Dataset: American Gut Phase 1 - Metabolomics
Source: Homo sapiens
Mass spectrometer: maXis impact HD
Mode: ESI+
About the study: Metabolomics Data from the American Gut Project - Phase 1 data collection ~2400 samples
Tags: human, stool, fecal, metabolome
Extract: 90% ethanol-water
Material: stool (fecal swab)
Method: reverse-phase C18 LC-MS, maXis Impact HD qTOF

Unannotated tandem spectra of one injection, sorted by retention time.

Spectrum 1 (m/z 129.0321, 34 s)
|mz|rel. int. %|
|:---|:---|
|127.057|100|
|114.974|77|
|112.006|58|
|110.030|90|
|106.992|74|

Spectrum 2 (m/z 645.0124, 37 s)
|mz|rel. int. %|
|:---|:---|
|645.014|100|
|643.251|97|
|547.479|48|
|545.639|55|
|513.555|62|
|464.553|57|
|463.531|43|
|391.088|47|
|374.145|43|
|363.189|60|
|357.008|60|
|257.054|52|
|215.027|40|
|152.053|47|

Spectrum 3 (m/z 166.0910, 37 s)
|mz|rel. int. %|
|:---|:---|
|164.088|6|
|149.075|7|
|144.067|4|
|144.001|5|
|135.047|5|
|125.992|8|
|121.085|7|
|120.082|100|
|84.961|43|
|83.930|6|

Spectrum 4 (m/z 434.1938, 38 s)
|mz|rel. int. %|
|:---|:---|
|434.191|100|
|423.172|10|
|416.169|28|
|289.174|12|
|268.046|11|
|236.118|12|
|232.113|13|
|219.130|10|
|217.092|17|
|169.097|27|
|141.104|12|
|131.993|9|
|127.093|12|
|118.060|12|

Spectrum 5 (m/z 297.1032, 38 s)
|mz|rel. int. %|
|:---|:---|
|297.101|100|
|279.137|6|
|253.131|6|
|251.132|6|
|231.991|5|
|192.059|5|
|176.057|5|
|166.079|5|
|150.068|7|
|134.067|5|
|126.040|5|
|123.059|5|
|122.072|35|
|121.082|6|

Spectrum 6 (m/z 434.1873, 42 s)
|mz|rel. int. %|
|:---|:---|
|434.190|100|
|432.181|5|
|416.186|5|
|386.151|4|
|336.121|4|
|335.111|4|
|306.134|5|
|269.055|7|
|235.061|6|
|221.126|4|
|201.068|12|
|169.096|9|
|166.084|7|
|120.082|4|

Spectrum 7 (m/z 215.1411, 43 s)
|mz|rel. int. %|
|:---|:---|
|199.147|8|
|198.101|7|
|188.082|7|
|187.048|12|
|186.108|10|
|169.041|14|
|141.001|8|
|131.930|9|
|130.084|9|
|125.033|9|
|117.073|15|
|116.988|9|
|116.071|100|
|84.078|8|

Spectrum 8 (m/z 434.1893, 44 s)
|mz|rel. int. %|
|:---|:---|
|434.191|100|
|416.184|5|
|387.097|7|
|357.233|8|
|323.161|6|
|306.132|8|
|272.144|5|
|257.195|6|
|201.069|9|
|183.114|5|
|173.074|6|
|169.095|6|
|127.087|9|
|120.079|6|

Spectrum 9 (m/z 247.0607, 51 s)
|mz|rel. int. %|
|:---|:---|
|245.060|100|
|230.050|27|
|229.119|69|
|223.101|33|
|221.069|36|
|212.091|66|
|197.054|30|
|187.108|54|
|166.080|25|
|148.992|26|
|119.047|27|
|116.051|28|
|104.054|26|
|86.099|26|

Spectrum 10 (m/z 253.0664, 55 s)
|mz|rel. int. %|
|:---|:---|
|253.064|100|
|244.131|11|
|233.058|12|
|229.125|7|
|206.010|8|
|203.087|7|
|179.120|9|
|165.106|8|
|161.987|7|
|152.074|8|
|141.050|8|
|126.054|7|
|88.039|9|
|87.055|9|

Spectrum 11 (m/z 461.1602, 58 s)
|mz|rel. int. %|
|:---|:---|
|433.930|10|
|428.895|14|
|418.020|10|
|378.821|11|
|279.037|10|
|254.066|18|
|253.065|100|
|245.061|11|
|228.944|10|
|209.080|12|
|196.961|9|
|165.973|11|
|112.050|9|
|97.030|10|

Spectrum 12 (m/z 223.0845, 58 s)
|mz|rel. int. %|
|:---|:---|
|209.095|8|
|204.921|4|
|177.077|17|
|176.069|5|
|122.056|5|
|118.042|8|
|117.039|4|
|103.039|100|
|93.056|6|
|88.048|5|
|84.077|6|
|84.042|5|

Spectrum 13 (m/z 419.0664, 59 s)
|mz|rel. int. %|
|:---|:---|
|419.066|100|
|399.174|14|
|376.373|13|
|364.081|14|
|279.145|12|
|265.059|53|
|247.054|45|
|240.148|11|
|237.126|25|
|221.075|14|
|177.046|35|
|159.034|14|
|145.019|26|
|116.004|15|

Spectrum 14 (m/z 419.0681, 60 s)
|mz|rel. int. %|
|:---|:---|
|419.067|100|
|400.205|9|
|375.977|8|
|365.005|8|
|284.197|10|
|266.060|9|
|265.058|59|
|265.006|9|
|247.051|9|
|228.982|20|
|221.069|22|
|205.055|9|
|195.058|10|
|177.042|36|

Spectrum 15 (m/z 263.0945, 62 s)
|mz|rel. int. %|
|:---|:---|
|263.093|100|
|243.137|6|
|233.061|5|
|232.074|11|
|223.026|5|
|222.071|6|
|215.051|5|
|205.013|5|
|201.113|8|
|178.002|5|
|173.069|5|
|164.042|5|
|115.009|6|
|86.097|7|

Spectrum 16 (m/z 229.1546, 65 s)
|mz|rel. int. %|
|:---|:---|
|229.157|100|
|225.956|27|
|219.077|24|
|210.973|29|
|206.121|49|
|188.043|20|
|183.087|31|
|161.011|20|
|142.969|22|
|128.956|46|
|116.070|27|
|113.135|20|
|109.103|21|
|86.100|20|

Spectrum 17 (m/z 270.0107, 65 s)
|mz|rel. int. %|
|:---|:---|
|265.007|100|
|254.034|10|
|246.993|39|
|237.988|9|
|234.163|12|
|228.983|20|
|210.973|13|
|206.098|11|
|201.046|9|
|200.988|12|
|161.137|9|
|147.986|13|
|147.067|9|
|109.099|10|

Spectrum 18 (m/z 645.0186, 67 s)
|mz|rel. int. %|
|:---|:---|
|645.024|100|
|643.322|21|
|619.982|22|
|605.146|18|
|554.175|21|
|473.178|20|
|472.897|18|
|458.069|21|
|421.172|18|
|397.023|19|
|354.121|23|
|328.979|32|
|216.995|25|
|189.122|18|

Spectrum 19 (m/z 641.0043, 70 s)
|mz|rel. int. %|
|:---|:---|
|622.280|59|
|602.033|90|
|558.037|63|
|484.048|67|
|454.775|65|
|437.768|69|
|435.008|61|
|301.136|59|
|291.043|76|
|283.079|65|
|216.990|100|
|210.968|63|
|207.946|76|
|140.068|65|

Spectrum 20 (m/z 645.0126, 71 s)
|mz|rel. int. %|
|:---|:---|
|645.016|100|
|622.035|55|
|606.978|32|
|598.415|35|
|563.888|39|
|547.113|35|
|542.005|32|
|485.094|44|
|455.066|44|
|368.444|51|
|279.987|35|
|276.988|35|
|217.016|46|
|210.978|35|

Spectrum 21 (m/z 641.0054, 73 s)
|mz|rel. int. %|
|:---|:---|
|639.183|58|
|623.967|53|
|619.964|71|
|602.017|53|
|506.919|56|
|463.187|78|
|382.112|67|
|357.926|78|
|316.152|53|
|285.953|58|
|229.928|62|
|206.949|62|
|145.048|82|
|97.032|100|

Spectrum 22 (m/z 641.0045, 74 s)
|mz|rel. int. %|
|:---|:---|
|631.141|63|
|595.040|73|
|587.904|71|
|547.509|80|
|515.525|76|
|466.149|73|
|412.956|85|
|403.146|63|
|348.061|100|
|314.902|76|
|302.122|80|
|281.001|88|
|254.007|68|
|182.905|88|

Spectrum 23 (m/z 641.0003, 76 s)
|mz|rel. int. %|
|:---|:---|
|640.996|100|
|582.039|35|
|551.133|37|
|481.500|33|
|470.044|75|
|341.099|42|
|336.000|41|
|311.041|41|
|305.963|33|
|244.925|39|
|239.107|34|
|204.090|41|
|173.075|34|
|144.078|49|

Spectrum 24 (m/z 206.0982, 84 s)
|mz|rel. int. %|
|:---|:---|
|189.077|27|
|188.071|100|
|174.118|8|
|170.061|7|
|164.073|6|
|159.092|11|
|151.094|6|
|149.059|5|
|146.062|50|
|144.086|7|
|143.073|8|
|142.063|9|
|132.081|8|
|118.066|18|

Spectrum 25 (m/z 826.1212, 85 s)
|mz|rel. int. %|
|:---|:---|
|779.931|10|
|664.159|9|
|655.981|8|
|655.113|8|
|642.049|8|
|623.013|18|
|622.031|100|
|621.152|8|
|533.759|9|
|433.939|13|
|252.059|8|
|245.936|8|
|205.100|36|
|188.074|15|

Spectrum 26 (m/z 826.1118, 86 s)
|mz|rel. int. %|
|:---|:---|
|788.206|14|
|672.936|10|
|666.523|11|
|622.030|100|
|591.145|9|
|578.525|12|
|539.997|12|
|480.892|10|
|477.985|9|
|331.963|12|
|303.077|11|
|268.990|15|
|205.095|15|
|188.067|35|

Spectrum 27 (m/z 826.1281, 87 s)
|mz|rel. int. %|
|:---|:---|
|746.060|9|
|742.621|10|
|622.031|100|
|613.419|9|
|598.051|10|
|540.008|12|
|448.937|10|
|393.956|9|
|351.967|10|
|299.141|9|
|258.009|9|
|205.097|10|
|188.068|25|
|132.085|11|

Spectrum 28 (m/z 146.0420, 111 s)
|mz|rel. int. %|
|:---|:---|
|146.042|100|
|142.038|13|
|135.050|30|
|133.033|11|
|127.060|6|
|127.041|6|
|126.045|66|
|124.029|13|
|120.024|11|
|117.041|10|
|113.035|17|
|100.993|6|
|86.974|7|
|82.019|8|

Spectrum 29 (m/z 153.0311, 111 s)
|mz|rel. int. %|
|:---|:---|
|153.033|82|
|142.040|22|
|135.035|10|
|133.036|100|
|133.013|18|
|132.022|12|
|124.033|9|
|120.024|11|
|111.010|9|
|107.020|10|
|104.032|16|
|103.039|22|
|91.053|11|
|91.023|11|

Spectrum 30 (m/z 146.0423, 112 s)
|mz|rel. int. %|
|:---|:---|
|146.043|100|
|142.038|12|
|136.953|8|
|134.006|8|
|133.035|35|
|132.048|11|
|126.044|35|
|117.039|11|
|113.035|12|
|107.019|7|
|104.030|8|
|100.993|7|
|100.031|8|
|89.057|5|
